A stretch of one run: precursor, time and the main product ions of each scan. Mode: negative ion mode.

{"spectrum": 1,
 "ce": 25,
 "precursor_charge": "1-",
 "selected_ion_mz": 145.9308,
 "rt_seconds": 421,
 "peak_list": [[114.841, 86], [102.933, 97], [81.070, 100], [66.044, 91]]}

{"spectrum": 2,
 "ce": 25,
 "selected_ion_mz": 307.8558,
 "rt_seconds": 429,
 "peak_list": [[217.861, 4], [202.889, 4], [202.107, 5], [202.101, 8], [202.079, 100]]}

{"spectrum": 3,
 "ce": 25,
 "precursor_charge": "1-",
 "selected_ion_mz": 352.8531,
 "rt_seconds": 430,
 "peak_list": [[202.114, 4], [202.108, 3], [202.101, 9], [202.079, 100], [202.050, 11], [190.928, 3], [174.879, 5], [146.938, 11], [102.948, 5]]}

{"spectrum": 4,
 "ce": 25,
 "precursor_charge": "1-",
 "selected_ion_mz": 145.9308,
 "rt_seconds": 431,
 "peak_list": [[142.101, 52], [136.157, 46], [134.846, 45], [101.060, 100], [100.933, 81], [86.984, 53], [76.962, 56]]}

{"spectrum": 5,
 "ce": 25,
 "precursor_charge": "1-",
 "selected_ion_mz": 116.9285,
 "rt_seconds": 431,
 "peak_list": [[116.928, 100], [100.926, 9], [99.925, 48], [99.009, 2], [73.029, 12]]}

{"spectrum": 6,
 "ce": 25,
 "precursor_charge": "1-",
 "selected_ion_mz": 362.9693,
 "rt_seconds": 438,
 "peak_list": [[318.980, 14], [202.107, 5], [202.101, 10], [202.079, 100], [168.989, 18], [118.992, 5]]}

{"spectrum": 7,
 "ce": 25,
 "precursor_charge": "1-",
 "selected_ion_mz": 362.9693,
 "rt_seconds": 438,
 "peak_list": [[318.980, 11], [202.887, 4], [202.107, 4], [202.101, 9], [202.079, 100], [202.050, 7], [202.045, 4], [202.037, 4], [168.989, 11], [118.992, 5]]}

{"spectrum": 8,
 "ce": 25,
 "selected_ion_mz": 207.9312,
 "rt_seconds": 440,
 "peak_list": [[202.101, 10], [202.079, 100], [145.931, 6], [117.936, 4], [101.941, 8]]}

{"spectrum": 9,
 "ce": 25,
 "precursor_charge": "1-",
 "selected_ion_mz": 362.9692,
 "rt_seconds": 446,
 "peak_list": [[318.980, 17], [202.887, 3], [202.101, 11], [202.079, 100], [168.989, 14], [118.992, 4]]}

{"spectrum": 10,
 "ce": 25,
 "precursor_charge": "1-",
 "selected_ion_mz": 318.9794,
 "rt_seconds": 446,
 "peak_list": [[318.980, 32], [202.107, 4], [202.101, 11], [202.079, 100], [202.050, 7], [202.044, 5], [168.989, 35], [118.992, 14]]}

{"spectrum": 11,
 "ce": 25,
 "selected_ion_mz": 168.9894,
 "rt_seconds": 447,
 "peak_list": [[168.989, 100], [148.674, 4], [135.258, 4], [105.131, 3], [97.851, 3], [72.053, 4], [68.223, 3], [64.432, 3], [54.405, 4], [52.861, 4]]}

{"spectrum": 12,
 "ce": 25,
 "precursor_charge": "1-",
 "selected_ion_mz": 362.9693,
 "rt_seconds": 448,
 "peak_list": [[318.980, 9], [202.887, 4], [202.107, 5], [202.101, 9], [202.079, 100], [202.050, 6], [168.989, 12]]}

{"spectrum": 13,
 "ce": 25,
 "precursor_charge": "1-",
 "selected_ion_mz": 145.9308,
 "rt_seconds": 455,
 "peak_list": [[102.948, 96], [97.048, 74], [59.013, 100], [58.969, 65]]}

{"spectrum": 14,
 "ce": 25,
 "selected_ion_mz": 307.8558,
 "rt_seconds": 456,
 "peak_list": [[217.860, 4], [202.886, 3], [202.107, 5], [202.101, 11], [202.079, 100], [202.043, 6]]}

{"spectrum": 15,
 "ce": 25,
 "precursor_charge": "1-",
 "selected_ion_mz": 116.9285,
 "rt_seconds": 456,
 "peak_list": [[116.928, 100], [100.926, 12], [99.925, 57], [73.029, 16]]}

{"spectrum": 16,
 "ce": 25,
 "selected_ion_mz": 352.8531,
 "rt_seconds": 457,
 "peak_list": [[218.869, 3], [202.107, 4], [202.101, 9], [202.079, 100], [174.879, 3], [146.939, 5]]}

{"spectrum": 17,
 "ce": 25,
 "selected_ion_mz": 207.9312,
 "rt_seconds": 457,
 "peak_list": [[202.114, 3], [202.101, 10], [202.079, 100], [202.050, 8], [145.931, 5], [101.941, 6]]}

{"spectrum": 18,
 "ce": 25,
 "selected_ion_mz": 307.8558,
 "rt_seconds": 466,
 "peak_list": [[217.861, 5], [202.107, 5], [202.101, 9], [202.079, 100]]}

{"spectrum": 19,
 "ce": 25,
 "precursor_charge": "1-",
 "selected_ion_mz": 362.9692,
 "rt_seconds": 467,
 "peak_list": [[318.980, 16], [202.107, 4], [202.101, 11], [202.079, 100], [202.050, 7], [202.043, 3], [168.989, 19], [118.992, 6]]}

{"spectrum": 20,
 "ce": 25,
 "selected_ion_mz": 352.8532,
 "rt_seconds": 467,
 "peak_list": [[218.869, 3], [202.888, 4], [202.108, 5], [202.101, 10], [202.079, 100], [146.939, 8], [102.948, 6]]}

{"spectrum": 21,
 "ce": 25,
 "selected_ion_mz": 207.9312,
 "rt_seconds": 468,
 "peak_list": [[202.107, 5], [202.101, 9], [202.079, 100], [145.931, 4], [101.941, 6]]}

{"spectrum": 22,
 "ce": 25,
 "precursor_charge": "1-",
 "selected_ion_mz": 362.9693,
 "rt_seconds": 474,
 "peak_list": [[318.980, 14], [202.101, 9], [202.079, 100], [202.050, 7], [168.989, 17], [118.992, 6]]}

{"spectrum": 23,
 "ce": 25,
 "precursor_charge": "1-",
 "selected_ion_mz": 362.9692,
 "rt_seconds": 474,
 "peak_list": [[318.980, 11], [202.114, 3], [202.101, 10], [202.079, 100], [202.050, 8], [168.989, 11]]}

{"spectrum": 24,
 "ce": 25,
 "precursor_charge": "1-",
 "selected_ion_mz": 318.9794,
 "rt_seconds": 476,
 "peak_list": [[318.980, 29], [202.107, 4], [202.101, 11], [202.079, 100], [202.044, 5], [168.989, 47], [118.992, 17]]}

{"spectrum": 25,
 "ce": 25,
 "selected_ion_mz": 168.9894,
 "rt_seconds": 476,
 "peak_list": [[168.989, 100], [145.886, 4], [111.732, 4], [82.215, 4], [70.820, 5], [58.936, 4]]}

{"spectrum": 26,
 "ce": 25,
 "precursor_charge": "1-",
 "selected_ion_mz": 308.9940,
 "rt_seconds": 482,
 "peak_list": [[282.008, 4], [220.007, 5], [202.107, 5], [202.101, 10], [202.079, 100]]}

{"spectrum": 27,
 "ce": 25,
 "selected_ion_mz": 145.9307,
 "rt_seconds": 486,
 "peak_list": [[130.206, 82], [116.238, 80], [101.061, 100], [96.270, 77], [87.972, 73], [87.484, 89], [67.317, 74], [61.071, 74], [55.731, 73]]}

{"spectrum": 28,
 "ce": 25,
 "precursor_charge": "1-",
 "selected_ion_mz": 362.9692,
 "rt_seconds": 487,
 "peak_list": [[318.980, 9], [202.108, 5], [202.101, 9], [202.079, 100], [168.989, 10], [118.992, 5]]}

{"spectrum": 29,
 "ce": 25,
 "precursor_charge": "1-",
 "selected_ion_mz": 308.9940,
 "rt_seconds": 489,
 "peak_list": [[282.007, 4], [220.007, 5], [202.887, 3], [202.101, 11], [202.079, 100], [145.930, 6]]}

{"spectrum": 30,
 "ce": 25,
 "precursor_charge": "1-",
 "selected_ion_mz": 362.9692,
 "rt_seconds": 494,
 "peak_list": [[318.980, 12], [202.108, 5], [202.101, 10], [202.079, 100], [168.989, 15], [118.992, 5]]}

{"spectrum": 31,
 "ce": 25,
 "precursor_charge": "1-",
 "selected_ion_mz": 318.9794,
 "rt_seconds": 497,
 "peak_list": [[318.980, 31], [202.101, 11], [202.079, 100], [202.050, 7], [168.989, 49], [118.992, 18]]}

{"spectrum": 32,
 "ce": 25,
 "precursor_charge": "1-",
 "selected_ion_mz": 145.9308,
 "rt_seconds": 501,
 "peak_list": [[136.117, 50], [101.061, 100], [77.001, 43], [69.906, 52]]}

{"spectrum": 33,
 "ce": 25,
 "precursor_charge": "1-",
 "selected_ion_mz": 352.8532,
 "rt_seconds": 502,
 "peak_list": [[202.107, 5], [202.101, 10], [202.079, 100], [202.044, 7], [146.939, 7]]}

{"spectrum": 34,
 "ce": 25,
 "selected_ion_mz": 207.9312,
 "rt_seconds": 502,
 "peak_list": [[202.887, 3], [202.114, 4], [202.107, 4], [202.101, 10], [202.079, 100], [202.050, 9], [202.038, 4], [145.931, 3], [101.941, 4]]}

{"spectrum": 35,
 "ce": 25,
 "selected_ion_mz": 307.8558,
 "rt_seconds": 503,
 "peak_list": [[217.861, 6], [202.108, 3], [202.101, 10], [202.079, 100], [202.050, 8], [202.038, 4]]}

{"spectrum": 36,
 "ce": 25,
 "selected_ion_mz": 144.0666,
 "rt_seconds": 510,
 "peak_list": [[144.066, 100], [137.622, 44], [54.654, 48]]}

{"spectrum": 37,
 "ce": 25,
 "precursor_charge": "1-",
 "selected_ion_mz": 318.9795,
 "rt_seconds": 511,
 "peak_list": [[318.980, 28], [202.108, 7], [202.101, 12], [202.079, 100], [168.989, 44], [118.992, 15]]}

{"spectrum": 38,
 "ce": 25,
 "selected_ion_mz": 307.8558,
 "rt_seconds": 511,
 "peak_list": [[217.860, 7], [202.107, 5], [202.101, 10], [202.079, 100], [202.044, 5], [173.871, 3]]}

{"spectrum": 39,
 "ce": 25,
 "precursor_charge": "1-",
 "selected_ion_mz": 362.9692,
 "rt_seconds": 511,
 "peak_list": [[318.980, 15], [202.108, 5], [202.101, 10], [202.079, 100], [202.050, 7], [202.044, 5], [168.989, 17], [118.992, 4]]}

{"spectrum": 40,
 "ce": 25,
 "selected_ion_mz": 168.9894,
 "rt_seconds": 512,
 "peak_list": [[168.989, 100], [150.936, 6], [117.987, 4], [100.138, 4], [76.935, 4], [76.086, 4]]}

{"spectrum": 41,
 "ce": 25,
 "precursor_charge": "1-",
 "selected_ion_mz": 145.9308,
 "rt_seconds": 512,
 "peak_list": [[101.061, 100], [83.050, 74], [79.948, 74]]}

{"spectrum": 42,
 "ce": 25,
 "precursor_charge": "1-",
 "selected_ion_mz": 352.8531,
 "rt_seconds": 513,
 "peak_list": [[202.107, 4], [202.101, 11], [202.079, 100], [202.043, 5], [202.032, 3], [174.878, 4], [146.938, 7], [102.948, 4]]}

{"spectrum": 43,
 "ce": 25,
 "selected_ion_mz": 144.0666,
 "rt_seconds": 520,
 "peak_list": [[144.066, 100], [139.792, 30], [84.445, 23], [71.673, 23], [68.128, 25], [65.474, 23], [63.765, 24], [53.043, 23]]}

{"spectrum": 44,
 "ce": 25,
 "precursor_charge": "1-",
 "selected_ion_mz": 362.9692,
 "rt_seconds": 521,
 "peak_list": [[318.980, 14], [202.107, 4], [202.101, 10], [202.079, 100], [202.050, 8], [202.038, 3], [168.989, 14], [118.992, 5]]}

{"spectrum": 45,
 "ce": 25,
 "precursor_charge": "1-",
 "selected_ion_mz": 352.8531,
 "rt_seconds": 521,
 "peak_list": [[218.869, 3], [202.107, 4], [202.101, 10], [202.079, 100], [202.043, 6], [190.929, 4], [174.879, 4], [146.938, 6], [102.948, 5]]}

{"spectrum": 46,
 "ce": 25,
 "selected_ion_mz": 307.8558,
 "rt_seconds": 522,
 "peak_list": [[217.861, 6], [202.108, 5], [202.101, 11], [202.079, 100], [202.043, 6]]}

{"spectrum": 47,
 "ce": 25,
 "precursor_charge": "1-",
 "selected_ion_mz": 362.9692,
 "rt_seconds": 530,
 "peak_list": [[318.980, 13], [202.107, 4], [202.101, 10], [202.079, 100], [168.989, 17], [118.992, 4]]}

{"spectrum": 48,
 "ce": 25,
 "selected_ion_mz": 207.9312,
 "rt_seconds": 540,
 "peak_list": [[202.114, 3], [202.101, 10], [202.079, 100], [202.050, 8], [145.931, 6], [117.936, 4], [101.941, 8]]}

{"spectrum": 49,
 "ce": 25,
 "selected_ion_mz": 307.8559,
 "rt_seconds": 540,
 "peak_list": [[217.860, 5], [202.114, 3], [202.101, 9], [202.079, 100], [202.050, 8]]}

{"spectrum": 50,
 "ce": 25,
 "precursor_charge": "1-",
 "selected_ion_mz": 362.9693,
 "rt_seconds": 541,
 "peak_list": [[318.980, 12], [202.887, 4], [202.114, 4], [202.107, 3], [202.101, 11], [202.079, 100], [202.050, 8], [202.039, 4], [168.989, 16], [118.992, 6]]}

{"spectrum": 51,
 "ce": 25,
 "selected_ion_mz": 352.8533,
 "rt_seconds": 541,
 "peak_list": [[218.869, 5], [202.886, 3], [202.113, 3], [202.107, 4], [202.101, 10], [202.079, 100], [202.050, 9], [202.038, 3], [174.879, 3], [146.938, 6], [102.949, 3]]}

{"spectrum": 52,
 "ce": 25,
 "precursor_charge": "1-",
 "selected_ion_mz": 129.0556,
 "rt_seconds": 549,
 "peak_list": [[129.056, 100], [120.170, 29], [89.708, 34], [77.320, 36], [72.882, 33]]}

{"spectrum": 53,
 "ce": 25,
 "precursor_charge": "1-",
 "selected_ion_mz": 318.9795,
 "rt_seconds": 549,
 "peak_list": [[318.980, 28], [202.108, 6], [202.101, 11], [202.079, 100], [202.032, 3], [168.989, 46], [118.992, 17]]}

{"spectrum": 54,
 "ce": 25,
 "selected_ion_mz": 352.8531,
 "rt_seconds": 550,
 "peak_list": [[218.868, 3], [202.108, 4], [202.101, 11], [202.079, 100], [174.878, 3], [146.938, 6], [102.949, 6]]}

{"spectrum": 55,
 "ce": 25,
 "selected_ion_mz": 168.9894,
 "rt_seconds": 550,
 "peak_list": [[168.989, 100], [151.101, 4], [120.079, 4], [100.929, 3], [77.976, 3], [70.910, 4], [51.928, 3]]}

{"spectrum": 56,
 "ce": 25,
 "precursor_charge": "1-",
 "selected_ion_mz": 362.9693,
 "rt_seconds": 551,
 "peak_list": [[318.980, 9], [202.108, 5], [202.101, 10], [202.079, 100], [202.043, 5], [168.989, 10], [118.992, 4]]}

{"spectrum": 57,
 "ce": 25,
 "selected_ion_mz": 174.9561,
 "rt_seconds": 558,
 "peak_list": [[146.961, 100], [126.834, 17], [123.949, 20], [118.966, 38], [54.049, 17]]}

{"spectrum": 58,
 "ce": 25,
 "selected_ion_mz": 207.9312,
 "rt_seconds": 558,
 "peak_list": [[202.887, 3], [202.107, 4], [202.101, 10], [202.079, 100], [202.050, 7], [202.043, 5], [145.931, 5], [101.941, 6]]}

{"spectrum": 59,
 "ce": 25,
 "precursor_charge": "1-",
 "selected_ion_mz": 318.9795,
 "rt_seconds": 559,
 "peak_list": [[318.980, 33], [202.889, 4], [202.107, 5], [202.101, 12], [202.079, 100], [168.989, 41], [118.992, 14]]}

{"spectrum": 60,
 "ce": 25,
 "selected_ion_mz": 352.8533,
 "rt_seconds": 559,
 "peak_list": [[218.868, 4], [202.889, 4], [202.107, 5], [202.101, 10], [202.079, 100], [174.879, 4], [146.938, 7], [102.949, 4]]}

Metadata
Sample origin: Homo sapiens
Instrument: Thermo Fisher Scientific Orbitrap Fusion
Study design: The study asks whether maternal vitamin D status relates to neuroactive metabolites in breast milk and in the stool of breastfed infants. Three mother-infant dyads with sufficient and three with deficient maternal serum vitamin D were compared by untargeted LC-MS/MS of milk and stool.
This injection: clinical group: maternal vitamin D deficient (25-D <20 ng/mL); material: infant stool; extract: methanol; vitamin d status: Low; sample source: Infant Stool MS Ionization
Study: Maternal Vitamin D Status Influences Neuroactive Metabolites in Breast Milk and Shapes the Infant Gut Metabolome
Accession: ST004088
